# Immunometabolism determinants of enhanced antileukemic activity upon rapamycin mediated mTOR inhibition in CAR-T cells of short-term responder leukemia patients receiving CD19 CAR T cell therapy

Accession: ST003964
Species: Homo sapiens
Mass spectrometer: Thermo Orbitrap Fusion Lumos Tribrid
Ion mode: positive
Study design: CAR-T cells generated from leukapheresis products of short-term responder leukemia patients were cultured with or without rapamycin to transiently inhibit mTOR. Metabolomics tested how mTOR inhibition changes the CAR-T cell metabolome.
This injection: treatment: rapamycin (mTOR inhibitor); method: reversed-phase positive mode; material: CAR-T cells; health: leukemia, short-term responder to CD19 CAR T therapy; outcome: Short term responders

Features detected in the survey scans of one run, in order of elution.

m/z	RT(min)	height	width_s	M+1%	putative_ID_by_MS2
141.9586	0.06	4.9e7	3	3
158.9613	0.06	2.7e7	3	3
182.9852	0.06	1.2e7	8	5
186.9563	0.06	1.2e7	6	3
159.9691	0.06	7.4e6	4	3
139.9634	0.06	3.0e6	4	3
236.9388	0.06	2.4e6	12	-
113.9637	0.07	2.4e7	6	2
128.9508	0.07	5.3e6	3	2
268.2456	0.08	3.1e6	56	17
139.9822	0.13	4.5e6	7	-
158.9613	0.38	1.1e7	4	-
141.9586	0.38	7.2e6	11	-
158.9613	0.47	1.1e7	7	-
139.9822	0.47	4.6e6	22	-
139.9822	0.59	4.5e6	6	-
158.9613	0.61	1.0e7	2	-
158.9613	0.66	1.0e7	4	-
139.9822	0.66	4.6e6	19	-
158.9613	0.71	9.8e6	10	-
141.9586	0.83	7.1e6	22	-
158.9613	0.88	7.9e6	5	-
129.0199	0.89	2.3e6	2	8
113.9637	0.89	2.1e6	5	-
371.1011	0.93	2.7e7	21	32
128.0193	0.93	2.4e7	6	3
110.0087	0.93	1.7e7	6	3
151.0353	0.93	9.3e6	7	3
105.0033	0.93	4.0e6	5	13
129.0200	0.93	3.2e6	6	-
125.9863	0.93	2.8e6	6	-
132.9982	0.93	2.7e6	7	2
111.0095	0.93	2.4e6	6	6
355.0699	0.94	6.2e6	21	-
223.0638	0.94	3.0e6	20	-
251.1602	0.97	5.2e6	7	12	C10H23N2O5+
204.9570	0.98	3.3e6	5	9
272.9444	0.99	5.9e6	4	13
408.9194	0.99	3.9e6	5	21
340.9318	0.99	3.5e6	4	18
544.8941	0.99	3.0e6	4	21
748.8563	0.99	2.9e6	5	30
680.8688	0.99	2.9e6	5	25
476.9066	0.99	2.8e6	4	19
612.8815	1.00	3.1e6	5	20
816.8435	1.00	2.9e6	4	23
884.8306	1.00	2.4e6	4	31
997.4748	1.04	3.3e6	5	-
952.1501	1.04	2.7e6	5	-
929.4882	1.04	2.5e6	5	-
393.0833	1.05	6.6e6	10	31
1009.3079	1.06	5.2e6	5	-
1314.7479	1.06	4.2e6	5	-
1116.1116	1.06	3.5e6	5	-
1281.2571	1.06	2.2e6	4	-
1133.4484	1.06	2.2e6	5	-
940.8189	1.07	1.8e7	5	17
1110.7868	1.07	1.5e7	5	23
1008.8058	1.07	1.5e7	6	20
1076.7921	1.07	1.2e7	5	23
1178.7735	1.07	1.1e7	5	24
1144.7792	1.07	8.8e6	6	27
1212.7658	1.07	6.7e6	5	-
635.3780	1.07	6.6e6	6	-
1118.7734	1.07	6.5e6	5	30
941.3209	1.07	6.1e6	6	-
907.3272	1.07	5.5e6	5	161
805.3466	1.07	5.5e6	6	70
975.3145	1.07	5.2e6	6	127
1043.3018	1.07	5.0e6	5	79
1093.4487	1.07	4.5e6	4	-
1077.2947	1.07	4.4e6	5	-
1002.7997	1.07	4.3e6	4	-
1111.2884	1.07	4.0e6	5	87
1048.1244	1.07	4.0e6	4	-
1025.4616	1.07	3.9e6	4	-
1288.7414	1.07	3.4e6	5	32
1145.2820	1.07	3.3e6	5	73
1184.0987	1.07	3.3e6	4	-
1065.4622	1.07	3.2e6	5	-
1020.1374	1.07	3.2e6	5	-
1322.7346	1.07	3.0e6	4	-
1382.7357	1.07	2.8e6	5	-
1348.7385	1.07	2.8e6	5	-
980.1372	1.07	2.7e6	6	-
1161.4359	1.07	2.7e6	4	-
1116.4455	1.07	2.5e6	4	-
997.8093	1.07	2.5e6	6	-
1213.2688	1.07	2.5e6	4	-
1048.4588	1.07	2.4e6	4	-
952.4844	1.07	2.1e6	4	-
702.8636	1.08	1.2e8	6	12
634.8762	1.08	1.1e8	6	10
770.8508	1.08	1.1e8	6	13
566.8886	1.08	1.0e8	6	9
838.8379	1.08	9.3e7	7	15
906.8252	1.08	5.9e7	6	15
974.8125	1.08	3.8e7	5	17
668.8701	1.08	3.3e7	6	11
736.8574	1.08	2.9e7	5	14
804.8446	1.08	2.6e7	5	15
1042.7998	1.08	2.5e7	6	16
600.8827	1.08	2.5e7	6	10
872.8316	1.08	2.3e7	6	13
710.8505	1.08	2.1e7	5	17
744.8446	1.08	2.1e7	5	15
676.8569	1.08	1.9e7	5	17
778.8380	1.08	1.9e7	5	21
642.8633	1.08	1.9e7	5	15
854.8119	1.08	1.8e7	5	21
812.8318	1.08	1.7e7	5	17
608.8699	1.08	1.5e7	5	16
846.8250	1.08	1.5e7	5	20
880.8188	1.08	1.5e7	5	20
948.8060	1.08	1.3e7	5	24
914.8124	1.08	1.2e7	5	21
982.7993	1.08	1.2e7	5	27
1016.7933	1.08	1.0e7	5	28
574.8757	1.08	9.4e6	5	11
990.7867	1.08	9.3e6	5	22
1050.7865	1.08	7.8e6	5	30
703.3653	1.08	7.4e6	5	-
771.3527	1.08	6.8e6	6	-
669.3718	1.08	6.7e6	6	54
873.3335	1.08	6.7e6	5	-
1058.7738	1.08	6.7e6	4	28
1152.7666	1.08	6.6e6	5	30
737.3590	1.08	6.6e6	7	60
1084.7803	1.08	6.4e6	5	42
839.3397	1.08	6.4e6	6	11
601.3844	1.08	6.0e6	5	42
1246.7614	1.08	5.9e6	6	-
711.3523	1.08	5.5e6	5	64
1186.7605	1.08	5.3e6	5	28
847.3269	1.08	5.0e6	5	61
1280.7525	1.08	5.0e6	5	-
1126.7608	1.08	4.9e6	5	25
745.3459	1.08	4.8e6	5	65
779.3396	1.08	4.7e6	5	81
219.0830	1.08	4.7e6	9	-
881.3205	1.08	4.7e6	5	66
1254.7484	1.08	4.6e6	4	-
813.3334	1.08	4.3e6	5	67
949.3073	1.08	4.2e6	5	73
956.7929	1.08	4.2e6	5	49
957.4747	1.08	4.1e6	5	-
532.8951	1.08	4.0e6	6	-
915.3142	1.08	4.0e6	5	63
1220.7546	1.08	3.9e6	5	37
1138.7733	1.08	3.8e6	4	24
1119.2749	1.08	3.6e6	3	-
1179.2751	1.08	3.6e6	5	75
643.3651	1.08	3.5e6	6	79
1092.7667	1.08	3.5e6	4	57
1070.7865	1.08	3.4e6	5	-
983.3012	1.08	3.4e6	5	93
1017.2949	1.08	3.4e6	5	82
1098.7713	1.08	3.4e6	4	-
609.3711	1.08	3.3e6	4	73
1194.7475	1.08	3.0e6	5	-
1088.1239	1.08	2.9e6	5	-
1153.2687	1.08	2.8e6	5	71
540.8832	1.08	2.7e6	6	-
1076.1116	1.08	2.6e6	4	-
1160.7534	1.08	2.6e6	4	69
1051.2884	1.08	2.4e6	5	98
1085.2818	1.08	2.4e6	5	113
1008.1242	1.08	2.3e6	4	-
1053.4488	1.08	2.3e6	4	-
1121.4358	1.08	2.2e6	5	-
787.3264	1.08	2.2e6	3	143
1255.2501	1.08	2.2e6	3	-
1247.2634	1.08	2.1e6	5	-
1356.7283	1.08	2.1e6	5	-
226.9517	1.09	3.9e8	7	4
430.9138	1.09	1.5e8	7	7
362.9264	1.09	1.1e8	7	6
498.9013	1.09	9.0e7	7	9
158.9640	1.09	6.1e7	7	2
294.9391	1.09	4.3e7	7	5
718.8375	1.09	2.2e7	5	16
786.8247	1.09	2.0e7	6	16
922.7991	1.09	1.3e7	5	25
684.8439	1.09	6.5e6	5	21
752.8313	1.09	6.1e6	5	33
820.8186	1.09	5.7e6	5	35
677.3584	1.09	5.1e6	5	65
888.8057	1.09	4.9e6	4	34
616.8565	1.09	4.5e6	4	32
197.1009	1.09	4.3e6	6	-
1024.7801	1.09	3.4e6	5	70
567.3905	1.09	3.3e6	6	-
1262.7351	1.09	2.5e6	5	-
1187.2624	1.09	2.4e6	5	-
242.9255	1.10	5.6e7	5	4
446.8878	1.10	3.0e7	5	7
378.9003	1.10	2.5e7	5	6
650.8502	1.10	2.0e7	5	15
514.8751	1.10	1.8e7	5	8
582.8628	1.10	1.8e7	5	11
310.9131	1.10	1.2e7	5	-
174.9381	1.10	5.5e6	5	-
614.8564	1.10	4.9e6	3	-
798.9100	1.10	4.1e6	2	-
750.8308	1.10	2.6e6	3	-
716.8373	1.10	2.5e6	2	-
862.7993	1.10	2.2e6	2	-
954.7933	1.10	2.1e6	2	-
623.0072	1.11	1.8e7	2	-
758.9818	1.11	1.0e7	2	-
826.9692	1.11	9.3e6	2	21
894.9563	1.11	6.9e6	2	-
696.9294	1.11	5.9e6	2	-
512.8752	1.11	5.7e6	2	-
580.8629	1.11	5.5e6	2	-
478.8816	1.11	4.9e6	2	-
730.9232	1.11	4.6e6	2	-
554.8558	1.11	4.6e6	2	-
628.9419	1.11	4.5e6	2	-
764.9168	1.11	4.2e6	2	-
546.8690	1.11	4.2e6	2	-
258.8994	1.11	4.1e6	4	-
594.9480	1.11	3.7e6	2	-
648.8501	1.11	3.7e6	2	-
738.9101	1.11	3.6e6	2	-
656.8373	1.11	3.6e6	2	-
520.8622	1.11	3.5e6	2	-
704.9164	1.11	3.4e6	2	-
588.8497	1.11	3.4e6	2	-
602.9355	1.11	3.4e6	2	-
962.9438	1.11	3.3e6	2	-
622.8435	1.11	3.3e6	2	-
560.9544	1.11	3.3e6	2	-
934.8850	1.11	3.3e6	2	-
784.8250	1.11	3.0e6	2	-
462.8618	1.11	3.0e6	4	-
818.8193	1.11	3.0e6	2	-
149.6146	1.11	3.0e6	4	-
636.9287	1.11	2.8e6	2	-
852.8121	1.11	2.8e6	3	-
690.8308	1.11	2.8e6	2	-
663.8560	1.11	2.7e6	2	-
802.7989	1.11	2.7e6	4	-
758.8184	1.11	2.7e6	2	-
598.8374	1.11	2.6e6	4	-
734.8119	1.11	2.6e6	4	-
724.8251	1.11	2.6e6	2	-
765.8368	1.11	2.6e6	3	-
697.8499	1.11	2.3e6	2	-
666.8249	1.11	2.2e6	4	-
394.8742	1.11	2.2e6	5	-
444.8878	1.11	2.1e6	2	-
870.7866	1.11	2.1e6	4	-
351.0573	1.12	3.1e7	3	12
419.0450	1.12	2.5e7	3	13
277.0619	1.12	1.9e7	4	8
555.0197	1.12	1.7e7	3	-
487.0322	1.12	1.5e7	3	-
690.9945	1.12	1.3e7	2	-
436.8798	1.12	8.8e6	4	-
594.8367	1.12	8.5e6	2	-
662.8241	1.12	7.6e6	2	-
692.8343	1.12	7.6e6	3	-
760.8214	1.12	7.6e6	2	17
624.8469	1.12	7.2e6	3	-
504.8673	1.12	7.1e6	3	-
798.7987	1.12	6.8e6	2	-
526.8491	1.12	6.4e6	3	-
730.8114	1.12	6.4e6	2	-
828.8089	1.12	6.1e6	2	-
556.8599	1.12	5.9e6	3	-
866.7856	1.12	3.9e6	2	-
435.0186	1.12	3.9e6	3	-
458.8618	1.12	3.7e6	3	-
367.0312	1.12	3.6e6	3	-
896.7950	1.12	3.5e6	3	-
638.9811	1.12	3.3e6	2	-
390.8745	1.12	3.0e6	3	-
486.8684	1.12	2.7e6	2	-
964.7821	1.12	2.5e6	4	-
261.0880	1.13	1.9e8	4	9
283.0699	1.13	1.1e8	4	8
299.0441	1.13	2.2e7	4	9
216.9227	1.13	1.7e7	4	-
300.9051	1.13	1.1e7	3	-
322.8869	1.13	1.1e7	3	-
420.8852	1.13	8.6e6	3	-
488.8724	1.13	6.8e6	3	-
352.8976	1.13	6.2e6	3	-
368.8923	1.13	5.6e6	3	-
254.8994	1.13	5.5e6	3	-
219.0267	1.13	5.5e6	3	-
560.9857	1.13	3.7e6	3	-
316.8790	1.13	3.6e6	3	-
628.9731	1.13	3.4e6	2	-
611.1378	1.13	3.0e6	3	-
679.1251	1.13	2.5e6	3	-
696.9611	1.13	2.4e6	3	-
239.1061	1.14	1.5e8	3	8	4-(2-Hydroxyethyl)-1-piperazineethanesulfonic acid, C8H18N2O4S [M+H]+
164.9300	1.14	5.3e7	2	-
203.0526	1.14	5.2e7	2	7
175.1190	1.14	1.7e7	9	-
403.0287	1.14	1.4e7	3	-
341.0283	1.14	7.4e6	2	-
543.1505	1.14	7.0e6	2	-
180.9040	1.14	6.7e6	2	-
206.0552	1.14	6.2e6	2	-
460.9872	1.14	5.2e6	2	-
169.9858	1.14	4.7e6	3	-
148.0039	1.14	3.2e6	3	-
169.0583	1.14	3.2e6	2	-
191.0403	1.14	3.0e6	2	-
521.1685	1.14	3.0e6	2	-
343.0252	1.14	2.5e6	2	-
142.9481	1.15	2.9e7	4	-
222.8888	1.15	7.1e6	2	-
284.8888	1.15	6.1e6	2	-
342.8473	1.15	5.4e6	2	-
320.8654	1.15	4.9e6	2	-
404.8475	1.15	3.2e6	2	-
642.9460	1.15	2.8e6	2	-
381.0465	1.15	2.5e6	2	-
501.0055	1.15	2.4e6	3	-
258.8654	1.15	2.2e6	2	-
344.8444	1.15	2.1e6	2	-
184.0734	1.16	1.8e7	3	5	C5H15NO4P+
262.9068	1.16	1.5e7	4	-
477.2044	1.16	1.5e7	2	-
104.1070	1.16	8.7e6	4	-
382.8655	1.16	7.3e6	5	-
499.1864	1.16	6.4e6	3	-
147.0764	1.16	5.2e6	4	5
192.0243	1.16	3.0e6	4	-
502.8243	1.16	2.5e6	5	-
278.8808	1.16	2.4e6	4	-
240.9250	1.16	2.1e6	8	-
130.0498	1.17	6.1e6	4	6
170.0423	1.17	4.1e6	5	-
132.0655	1.17	2.1e6	4	-
258.1101	1.18	5.4e7	4	9	C8H21NO6P+
148.0604	1.18	1.4e7	5	5	glutamic acid, C5H9NO4 [M+H]+
162.1124	1.19	7.1e6	5	8	C7H16NO3+
309.1294	1.19	5.5e6	4	10	C11H21N2O8+
196.9611	1.20	3.0e6	8	-
118.0862	1.22	1.0e7	5	5
132.0767	1.24	1.0e7	4	4	Creatine, C4H9N3O2 [M+H]+
310.1134	1.24	2.5e6	5	13
146.1176	1.27	2.1e6	4	8	C7H16NO2+
116.0706	1.29	1.8e7	4	5	C5H10NO2+
242.1153	1.32	2.4e6	7	8	C8H21NO5P+
278.1234	1.48	5.8e6	5	13	C11H20NO7+
260.1129	1.49	2.9e6	5	10	C11H18NO6+
139.9822	1.52	2.2e6	10	-
126.1364	1.57	3.5e8	4	6
148.1184	1.57	4.4e6	4	5
125.1306	1.58	6.5e6	5	-
118.0862	1.59	4.8e6	5	6
141.9586	1.64	4.5e6	16	-
348.0703	1.65	4.8e7	5	11
158.9613	1.65	5.4e6	17	-
370.0522	1.65	3.3e6	4	10
139.9821	1.65	2.5e6	5	-
135.9453	1.65	2.1e6	9	-
192.1595	1.67	2.2e6	4	10
288.1894	1.69	1.8e8	5	12
270.1788	1.69	1.1e8	4	12
150.0583	1.69	9.0e6	2	6	Methionine, C5H11NO2S [M+H]+
308.0912	1.69	8.4e6	5	11
310.1714	1.69	8.3e6	4	11
204.1230	1.69	8.1e6	4	10	C9H18NO4+
252.1682	1.69	5.7e6	4	12
224.1734	1.69	4.9e6	4	12
287.1834	1.69	3.6e6	4	-
280.1391	1.69	3.3e6	5	11	C11H22NO7+
262.1286	1.69	2.4e6	4	12
269.1727	1.69	2.2e6	5	-
137.0458	1.70	4.4e6	4	7
123.0553	1.70	3.1e6	3	7	Nicotinamide, C6H6N2O [M+H]+
102.1277	1.70	3.0e6	2	7	C6H16N+
170.0812	1.70	2.8e6	4	9
133.0317	1.70	2.5e6	3	6
268.2456	1.72	2.6e6	201	-
158.9613	1.73	5.4e6	6	-
295.9765	1.78	3.6e6	8	-
219.0414	1.79	4.5e7	6	7
214.0859	1.79	1.5e7	6	7
446.0228	1.79	5.1e6	6	42
197.0594	1.79	2.3e6	6	8
179.0489	1.79	2.3e6	6	7
132.0370	1.79	2.2e6	6	5
141.0151	1.79	2.1e6	6	-
415.0934	1.80	3.3e6	5	15
126.1364	1.81	2.5e6	8	-
202.1801	1.82	4.9e6	6	12	4-Hydroxy-1-(2-hydroxyethyl)-2,2,6,6-tetramethylpiperidine, C11H23NO2 [M+H]+
158.9613	1.86	3.1e6	4	-
158.9613	1.98	5.1e6	7	-
130.0499	2.00	3.6e7	5	6
152.0318	2.00	2.6e6	5	4
182.0813	2.04	1.4e7	5	14	Tyrosine, C9H11NO3 [M+H]+
158.9613	2.04	6.0e6	4	-
